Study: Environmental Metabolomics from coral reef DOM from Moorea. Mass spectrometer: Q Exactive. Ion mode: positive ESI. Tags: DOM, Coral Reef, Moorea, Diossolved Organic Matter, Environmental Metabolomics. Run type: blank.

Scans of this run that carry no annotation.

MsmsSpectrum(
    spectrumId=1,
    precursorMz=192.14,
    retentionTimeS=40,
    productMz=[105.0701, 119.0493, 128.0194, 133.0650, 192.1385],
    relInt=[12, 24, 9, 48, 100]
)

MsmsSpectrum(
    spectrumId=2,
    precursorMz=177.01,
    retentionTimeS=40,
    productMz=[84.9600, 100.9911, 113.9638, 119.0016, 128.9511, 131.0017, 131.0858, 146.9613, 149.0125, 149.0966, 153.9370, 159.0808, 167.0229, 177.0072],
    relInt=[6, 5, 5, 5, 8, 23, 6, 7, 100, 5, 16, 7, 25, 5]
)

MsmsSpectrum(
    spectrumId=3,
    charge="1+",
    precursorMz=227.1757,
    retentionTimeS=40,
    productMz=[83.0858, 100.1122, 209.1652, 227.1758],
    relInt=[4, 100, 29, 41]
)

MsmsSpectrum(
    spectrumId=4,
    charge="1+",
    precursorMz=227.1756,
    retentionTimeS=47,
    productMz=[83.0859, 90.9767, 100.1121, 167.0704, 209.1653, 227.1758],
    relInt=[5, 5, 100, 4, 30, 40]
)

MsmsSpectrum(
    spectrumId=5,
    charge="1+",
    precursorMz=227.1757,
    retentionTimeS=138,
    productMz=[79.0542, 83.0856, 90.9766, 96.0808, 100.1121, 113.1072, 114.0915, 167.0700, 209.1652, 227.1757],
    relInt=[3, 2, 4, 19, 47, 3, 12, 2, 33, 100]
)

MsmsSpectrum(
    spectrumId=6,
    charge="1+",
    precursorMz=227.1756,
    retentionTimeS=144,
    productMz=[79.0544, 96.0808, 100.1121, 113.1073, 114.0914, 209.1649, 227.1756],
    relInt=[2, 20, 7, 3, 14, 24, 100]
)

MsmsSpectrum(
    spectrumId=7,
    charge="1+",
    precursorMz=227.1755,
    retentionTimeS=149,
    productMz=[90.9767, 96.0807, 100.1121, 114.0914, 209.1649, 227.1756],
    relInt=[6, 7, 100, 4, 37, 81]
)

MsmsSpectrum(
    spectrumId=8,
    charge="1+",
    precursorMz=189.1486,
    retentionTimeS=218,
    productMz=[79.0545, 81.0701, 85.0649, 93.0700, 97.0649, 107.0856, 109.1012, 135.1168, 153.1275, 171.1381],
    relInt=[14, 9, 42, 22, 10, 19, 8, 30, 18, 100]
)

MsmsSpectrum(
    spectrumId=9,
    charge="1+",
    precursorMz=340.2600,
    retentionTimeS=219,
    productMz=[96.0808, 113.1075, 114.0914, 209.1649, 226.1916, 227.1757, 322.2490, 340.2599],
    relInt=[20, 13, 24, 52, 6, 23, 100, 88]
)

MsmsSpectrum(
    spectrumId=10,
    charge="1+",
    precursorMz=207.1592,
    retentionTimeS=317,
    productMz=[83.0857, 89.0598, 101.0961, 107.0703, 133.0859, 151.0968],
    relInt=[7, 100, 14, 4, 14, 9]
)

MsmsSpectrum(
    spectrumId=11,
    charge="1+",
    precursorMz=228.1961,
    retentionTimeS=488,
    productMz=[81.0701, 83.0857, 93.0700, 95.0856, 97.0650, 97.1012, 100.1123, 105.0698, 109.1013, 111.0806, 119.0856, 123.1170, 133.1012, 135.1166, 147.1169, 149.1326, 151.1484, 163.9403, 175.1483, 193.1587, 211.1700, 228.1965],
    relInt=[43, 39, 12, 100, 10, 28, 10, 9, 67, 11, 22, 8, 24, 8, 13, 8, 12, 10, 69, 30, 10, 13]
)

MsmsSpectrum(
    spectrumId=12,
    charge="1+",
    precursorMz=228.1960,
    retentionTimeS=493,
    productMz=[81.0701, 83.0856, 93.0699, 95.0855, 97.0652, 97.1012, 100.1120, 107.0859, 109.1012, 111.0805, 119.0855, 133.1013, 137.0957, 147.1164, 149.1327, 151.1481, 163.9399, 175.1481, 181.9515, 193.1587, 211.1695, 228.1968],
    relInt=[40, 37, 11, 100, 8, 30, 10, 8, 61, 8, 17, 22, 9, 13, 9, 13, 10, 70, 7, 31, 9, 13]
)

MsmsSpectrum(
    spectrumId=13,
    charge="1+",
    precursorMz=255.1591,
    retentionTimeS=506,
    productMz=[95.0857, 109.1013, 125.0961, 135.0806, 137.0962, 139.0755, 149.1326, 151.1482, 167.1432, 191.1436, 195.1381, 255.1594],
    relInt=[4, 17, 4, 5, 6, 13, 10, 11, 9, 5, 100, 10]
)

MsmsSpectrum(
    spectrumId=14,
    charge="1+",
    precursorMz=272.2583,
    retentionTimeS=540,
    productMz=[86.0602, 100.0757, 254.2478, 272.2589],
    relInt=[7, 13, 100, 27]
)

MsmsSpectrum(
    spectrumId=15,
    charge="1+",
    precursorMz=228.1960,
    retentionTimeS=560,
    productMz=[81.0701, 83.0857, 93.0699, 95.0856, 97.0647, 97.1013, 107.0854, 109.1013, 111.0804, 119.0855, 123.0806, 123.1167, 133.1012, 135.1170, 137.0962, 147.1166, 149.1322, 151.1481, 175.1483, 193.1589, 211.1696, 228.1965],
    relInt=[32, 34, 11, 100, 9, 28, 8, 59, 10, 17, 7, 6, 20, 7, 8, 9, 7, 12, 68, 28, 10, 12]
)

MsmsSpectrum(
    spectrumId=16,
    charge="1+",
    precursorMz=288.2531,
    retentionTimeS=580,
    productMz=[88.0758, 106.0863, 227.2007, 288.2530],
    relInt=[52, 100, 23, 16]
)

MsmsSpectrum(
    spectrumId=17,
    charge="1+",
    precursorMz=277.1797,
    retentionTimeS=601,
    productMz=[147.0440, 165.0547, 203.1065, 221.1174, 259.1689],
    relInt=[73, 100, 19, 47, 6]
)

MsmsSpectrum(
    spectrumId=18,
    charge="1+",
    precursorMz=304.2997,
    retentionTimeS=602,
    productMz=[80.0496, 91.0542, 212.2373, 304.2994],
    relInt=[2, 46, 25, 100]
)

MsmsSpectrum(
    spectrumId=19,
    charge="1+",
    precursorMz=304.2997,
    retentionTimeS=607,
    productMz=[80.0497, 91.0542, 212.2373, 304.2994],
    relInt=[2, 38, 22, 100]
)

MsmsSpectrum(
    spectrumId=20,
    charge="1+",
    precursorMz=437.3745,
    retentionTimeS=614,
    productMz=[81.0702, 93.0699, 95.0856, 105.0702, 107.0856, 109.1014, 119.0855, 121.1013, 131.0857, 133.1014, 135.1169, 145.1013, 159.1172, 276.2320, 367.3002, 384.3264, 385.3106, 402.3371, 403.3214, 419.3630, 420.3474, 437.3742],
    relInt=[38, 18, 46, 14, 20, 25, 17, 22, 14, 18, 21, 19, 14, 11, 27, 59, 100, 100, 38, 18, 29, 43]
)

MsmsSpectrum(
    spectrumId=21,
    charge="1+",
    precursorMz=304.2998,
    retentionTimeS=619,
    productMz=[80.0497, 90.9766, 91.0543, 212.2376, 304.2996],
    relInt=[12, 3, 19, 9, 100]
)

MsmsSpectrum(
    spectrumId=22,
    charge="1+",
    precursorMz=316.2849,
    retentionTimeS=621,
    productMz=[88.0758, 106.0863, 255.2320, 316.2838],
    relInt=[48, 100, 22, 15]
)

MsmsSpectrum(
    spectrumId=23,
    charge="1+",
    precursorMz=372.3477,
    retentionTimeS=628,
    productMz=[81.0701, 83.0857, 85.1015, 95.0856, 97.1012, 107.0857, 109.1013, 111.1170, 121.1013, 123.1168, 125.1326, 135.1170, 147.1170, 149.1327, 161.1326, 175.1484, 301.2888, 319.2995, 336.3252, 337.3073, 354.3367, 355.3199],
    relInt=[58, 81, 13, 63, 100, 16, 39, 52, 17, 24, 16, 19, 16, 16, 13, 13, 26, 47, 17, 14, 27, 22]
)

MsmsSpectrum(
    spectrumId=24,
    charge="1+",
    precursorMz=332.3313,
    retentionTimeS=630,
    productMz=[91.0543, 119.0855, 240.2687, 332.3311],
    relInt=[41, 2, 24, 100]
)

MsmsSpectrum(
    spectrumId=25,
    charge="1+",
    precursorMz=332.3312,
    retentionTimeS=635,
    productMz=[80.9481, 91.0543, 240.2687, 332.3312],
    relInt=[2, 39, 23, 100]
)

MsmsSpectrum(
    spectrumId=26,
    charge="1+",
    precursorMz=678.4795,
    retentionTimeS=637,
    productMz=[85.1013, 87.0442, 89.0598, 121.0648, 131.0705, 133.0860, 135.0801, 147.0804, 149.0964, 163.1121, 165.0906, 177.1123, 247.2057, 291.2317, 335.2577, 447.3459, 661.4540, 678.4761],
    relInt=[27, 23, 100, 21, 11, 77, 5, 11, 5, 6, 12, 18, 26, 29, 7, 6, 11, 8]
)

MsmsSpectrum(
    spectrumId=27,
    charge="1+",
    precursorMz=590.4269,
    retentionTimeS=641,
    productMz=[85.1012, 87.0441, 89.0598, 121.0648, 131.0705, 133.0861, 147.0806, 165.0912, 177.1124, 209.1175, 247.2058, 291.2313, 335.2585, 447.2587, 573.4001],
    relInt=[21, 12, 100, 20, 4, 74, 14, 19, 20, 11, 23, 42, 5, 14, 15]
)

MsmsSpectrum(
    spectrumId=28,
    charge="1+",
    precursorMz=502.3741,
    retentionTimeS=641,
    productMz=[85.1013, 87.0443, 89.0598, 93.0699, 121.0649, 133.0860, 147.0805, 165.0912, 177.1124, 209.1176, 247.2056, 271.1543, 291.2318, 315.1795, 335.2593, 359.2067, 485.3477],
    relInt=[22, 7, 100, 7, 60, 68, 12, 40, 18, 14, 25, 6, 37, 5, 6, 53, 26]
)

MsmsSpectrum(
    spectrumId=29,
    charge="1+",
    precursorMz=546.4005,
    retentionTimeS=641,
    productMz=[80.9480, 85.1015, 87.0441, 89.0599, 90.9767, 93.0703, 121.0649, 133.0861, 135.0806, 147.0807, 149.0965, 165.0911, 177.1123, 191.1072, 209.1176, 216.9235, 247.2059, 291.2318, 335.2587, 403.2331, 447.3462, 529.3749],
    relInt=[9, 22, 11, 100, 8, 4, 36, 78, 6, 12, 6, 26, 20, 5, 12, 9, 26, 43, 9, 26, 5, 25]
)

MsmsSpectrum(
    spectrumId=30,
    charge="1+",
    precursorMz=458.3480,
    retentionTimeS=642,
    productMz=[85.1013, 89.0598, 93.0700, 121.0649, 133.0860, 147.0806, 165.0911, 177.1126, 209.1175, 227.1282, 247.2060, 271.1541, 291.2319, 315.1803, 441.3214],
    relInt=[23, 76, 8, 74, 66, 10, 46, 10, 20, 6, 21, 5, 19, 100, 26]
)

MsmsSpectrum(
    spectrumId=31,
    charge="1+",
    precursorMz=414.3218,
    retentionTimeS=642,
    productMz=[85.1014, 89.0599, 93.0701, 121.0649, 133.0860, 147.0807, 165.0913, 177.1130, 209.1174, 247.2059, 271.1539, 291.2329, 397.2954],
    relInt=[22, 51, 8, 71, 29, 7, 48, 6, 12, 5, 100, 6, 7]
)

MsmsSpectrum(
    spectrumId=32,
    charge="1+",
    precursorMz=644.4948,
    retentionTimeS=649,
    productMz=[85.1013, 87.0443, 89.0598, 111.1174, 117.0912, 133.0860, 177.1127, 221.1395],
    relInt=[20, 4, 100, 4, 8, 53, 18, 7]
)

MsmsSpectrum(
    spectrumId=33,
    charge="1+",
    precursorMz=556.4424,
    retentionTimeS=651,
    productMz=[85.1013, 87.0443, 89.0598, 117.0911, 133.0860, 177.1123, 257.2474, 371.2270, 539.4166],
    relInt=[19, 5, 100, 6, 53, 18, 7, 5, 10]
)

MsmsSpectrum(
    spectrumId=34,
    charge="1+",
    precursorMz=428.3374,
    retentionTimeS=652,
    productMz=[81.0701, 83.0857, 93.0701, 95.0856, 97.1013, 107.0855, 109.1013, 111.1169, 121.1013, 123.1169, 133.1012, 135.1169, 137.1325, 147.1168, 149.1327, 161.1326, 175.1483, 301.2886, 319.2997, 336.3261, 354.3369, 355.3209],
    relInt=[49, 41, 10, 55, 49, 12, 41, 21, 25, 22, 18, 19, 11, 14, 14, 13, 11, 37, 100, 69, 15, 13]
)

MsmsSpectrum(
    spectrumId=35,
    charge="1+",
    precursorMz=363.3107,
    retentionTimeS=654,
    productMz=[80.9480, 85.1013, 89.0598, 90.9771, 107.0704, 133.0860, 177.1122, 195.1232],
    relInt=[5, 17, 100, 4, 6, 36, 5, 19]
)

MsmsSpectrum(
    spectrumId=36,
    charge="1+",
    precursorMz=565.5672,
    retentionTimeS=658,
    productMz=[281.2950, 282.2789, 299.3055, 309.3260, 310.3102, 327.3369, 565.5675],
    relInt=[32, 100, 23, 32, 99, 21, 17]
)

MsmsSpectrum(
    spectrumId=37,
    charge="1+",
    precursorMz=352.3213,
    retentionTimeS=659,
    productMz=[79.0544, 81.0701, 83.0857, 93.0699, 95.0856, 97.1013, 107.0857, 109.1013, 121.1013, 123.1169, 133.1013, 135.1166, 137.1326, 141.1277, 151.1483, 161.1325, 179.1433, 195.1741, 299.2729, 317.2841, 335.2945, 352.3227],
    relInt=[9, 100, 19, 11, 98, 15, 10, 57, 11, 45, 7, 9, 17, 17, 7, 16, 7, 9, 7, 16, 94, 22]
)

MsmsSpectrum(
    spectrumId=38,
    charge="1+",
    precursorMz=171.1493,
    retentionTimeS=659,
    productMz=[83.0857, 89.0711, 171.1493],
    relInt=[12, 72, 100]
)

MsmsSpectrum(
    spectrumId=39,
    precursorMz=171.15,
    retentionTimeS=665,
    productMz=[83.0857, 89.0711, 171.1494],
    relInt=[11, 74, 100]
)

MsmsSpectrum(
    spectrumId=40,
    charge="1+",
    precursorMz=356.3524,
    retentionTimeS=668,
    productMz=[81.0700, 83.0858, 93.0700, 95.0855, 97.0647, 97.1013, 100.0758, 109.1010, 111.0803, 111.1169, 114.0913, 121.1012, 123.1168, 125.0962, 125.1322, 128.1070, 135.1169, 137.1329, 149.1326, 303.3045, 321.3149, 338.3417],
    relInt=[21, 38, 8, 23, 10, 37, 10, 11, 7, 17, 16, 16, 8, 8, 8, 7, 18, 7, 18, 25, 32, 100]
)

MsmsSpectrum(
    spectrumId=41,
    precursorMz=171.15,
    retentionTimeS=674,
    productMz=[83.0857, 89.0711, 171.1493],
    relInt=[11, 70, 100]
)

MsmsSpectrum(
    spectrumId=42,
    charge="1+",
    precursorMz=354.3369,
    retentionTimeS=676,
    productMz=[81.0701, 83.0857, 85.1014, 93.0699, 95.0856, 97.1013, 103.0755, 107.0851, 109.1013, 111.1170, 119.0856, 121.1012, 123.1167, 133.1012, 135.1170, 137.1327, 147.1169, 161.1326, 175.1485, 301.2896, 319.2992, 336.3250],
    relInt=[76, 91, 15, 14, 94, 100, 49, 22, 58, 43, 13, 24, 31, 18, 26, 13, 22, 17, 19, 28, 45, 16]
)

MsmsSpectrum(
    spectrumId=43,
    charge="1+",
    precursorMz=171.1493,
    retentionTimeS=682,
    productMz=[83.0858, 89.0711, 171.1493],
    relInt=[14, 72, 100]
)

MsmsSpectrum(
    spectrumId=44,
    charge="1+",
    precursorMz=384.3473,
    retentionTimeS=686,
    productMz=[81.0700, 83.0857, 85.1013, 95.0856, 97.0648, 97.1013, 100.0758, 107.0857, 109.1012, 111.0805, 111.1169, 114.0915, 121.1013, 123.1167, 125.0962, 128.1074, 135.1169, 149.1327, 163.1481, 303.3041, 321.3153, 338.3417],
    relInt=[17, 27, 7, 21, 8, 35, 9, 8, 15, 9, 15, 11, 14, 8, 8, 7, 17, 13, 9, 22, 34, 100]
)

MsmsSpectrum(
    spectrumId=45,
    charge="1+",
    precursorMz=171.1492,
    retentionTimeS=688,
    productMz=[83.0857, 89.0711, 171.1494],
    relInt=[10, 68, 100]
)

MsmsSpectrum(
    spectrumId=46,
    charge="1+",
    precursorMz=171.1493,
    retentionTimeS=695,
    productMz=[83.0857, 89.0710, 171.1493],
    relInt=[14, 69, 100]
)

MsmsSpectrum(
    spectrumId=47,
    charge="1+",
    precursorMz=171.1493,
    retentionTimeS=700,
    productMz=[83.0857, 89.0711, 171.1494],
    relInt=[13, 75, 100]
)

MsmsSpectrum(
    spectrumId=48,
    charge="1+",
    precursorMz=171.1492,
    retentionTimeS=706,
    productMz=[83.0858, 89.0711, 171.1494],
    relInt=[10, 77, 100]
)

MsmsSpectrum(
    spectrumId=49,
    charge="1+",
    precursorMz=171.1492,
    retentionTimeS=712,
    productMz=[83.0857, 89.0711, 171.1494],
    relInt=[11, 66, 100]
)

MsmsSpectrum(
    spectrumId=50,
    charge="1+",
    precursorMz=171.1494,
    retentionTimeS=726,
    productMz=[83.0858, 89.0711, 100.1123, 171.1494],
    relInt=[10, 70, 7, 100]
)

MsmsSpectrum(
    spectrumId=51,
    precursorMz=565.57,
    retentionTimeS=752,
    productMz=[281.2948, 282.2789, 299.3056, 309.3259, 310.3101, 327.3367, 565.5671],
    relInt=[32, 100, 21, 32, 98, 20, 16]
)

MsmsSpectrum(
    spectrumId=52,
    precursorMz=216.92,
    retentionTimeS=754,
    productMz=[80.9480, 90.9767, 107.9668],
    relInt=[100, 29, 6]
)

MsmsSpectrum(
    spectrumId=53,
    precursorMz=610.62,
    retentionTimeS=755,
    productMz=[91.0574, 167.0555, 221.0849, 239.0949, 268.9792, 281.2946, 282.2789, 285.0095, 286.0100, 299.0611, 299.3053, 300.0626, 309.3259, 310.3100, 327.3367, 355.0699, 356.0703, 373.0802, 418.9960, 565.5671],
    relInt=[34, 14, 5, 22, 5, 35, 100, 26, 6, 22, 22, 5, 37, 96, 21, 49, 15, 6, 4, 51]
)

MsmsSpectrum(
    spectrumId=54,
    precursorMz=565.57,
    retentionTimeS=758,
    productMz=[281.2948, 282.2788, 299.3053, 309.3260, 310.3100, 327.3368, 565.5663],
    relInt=[30, 98, 20, 29, 100, 18, 14]
)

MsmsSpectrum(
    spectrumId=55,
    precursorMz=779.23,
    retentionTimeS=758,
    productMz=[91.0574, 167.0556, 223.0640, 225.0430, 227.0408, 285.0087, 286.0093, 287.0072, 299.0605, 300.0611, 301.0598, 302.0586, 355.0705, 356.0713, 357.0678, 358.0676, 359.0287, 360.0287, 361.0269, 362.0270, 372.1013, 432.0861],
    relInt=[100, 34, 19, 18, 12, 32, 23, 23, 44, 53, 37, 13, 39, 49, 43, 26, 24, 30, 34, 17, 13, 13]
)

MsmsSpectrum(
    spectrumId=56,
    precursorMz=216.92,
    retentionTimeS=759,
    productMz=[80.9480, 90.9767, 107.9668],
    relInt=[100, 28, 6]
)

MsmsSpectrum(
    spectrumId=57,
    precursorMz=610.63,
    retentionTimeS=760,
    productMz=[91.0574, 239.0945, 281.2949, 282.2789, 299.3053, 309.3261, 310.3100, 327.3368, 355.0697, 565.5670],
    relInt=[5, 4, 39, 100, 29, 38, 94, 25, 8, 45]
)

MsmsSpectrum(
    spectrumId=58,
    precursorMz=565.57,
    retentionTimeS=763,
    productMz=[281.2950, 282.2789, 299.3055, 309.3260, 310.3101, 327.3370, 565.5669],
    relInt=[28, 100, 22, 31, 96, 21, 14]
)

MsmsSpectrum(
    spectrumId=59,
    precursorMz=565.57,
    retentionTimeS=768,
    productMz=[281.2952, 282.2790, 299.3055, 309.3259, 310.3101, 327.3366, 565.5668],
    relInt=[30, 100, 22, 24, 91, 19, 13]
)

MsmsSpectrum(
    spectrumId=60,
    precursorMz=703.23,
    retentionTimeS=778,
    productMz=[90.9767, 91.0574, 158.9641, 167.0555, 223.0633, 225.0428, 226.9518, 285.0081, 286.0094, 287.0069, 299.0603, 300.0622, 301.0591, 302.0596, 355.0703, 356.0706, 357.0689, 358.0687, 360.0283, 361.0278, 362.0261, 362.9268],
    relInt=[34, 100, 47, 16, 17, 18, 96, 31, 35, 28, 37, 37, 36, 19, 34, 39, 46, 35, 22, 26, 19, 15]
)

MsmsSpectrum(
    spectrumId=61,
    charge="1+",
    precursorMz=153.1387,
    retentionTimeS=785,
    productMz=[79.9966, 89.0020, 98.0072, 100.0141, 101.0111, 112.0179, 117.9594, 118.9676, 135.9700, 140.9754, 153.1385],
    relInt=[2, 40, 13, 2, 9, 13, 10, 2, 6, 4, 100]
)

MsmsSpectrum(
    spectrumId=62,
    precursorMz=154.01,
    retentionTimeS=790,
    productMz=[84.9599, 89.0020, 89.9509, 89.9627, 90.0008, 98.0075, 99.0060, 101.0109, 102.0106, 102.9704, 110.0166, 112.9667, 113.0168, 113.9638, 117.9595, 119.9570, 130.9779, 130.9893, 131.9746, 137.9681, 141.9588, 148.9774],
    relInt=[66, 19, 22, 9, 66, 14, 42, 46, 13, 16, 9, 100, 27, 21, 8, 16, 52, 20, 11, 10, 12, 11]
)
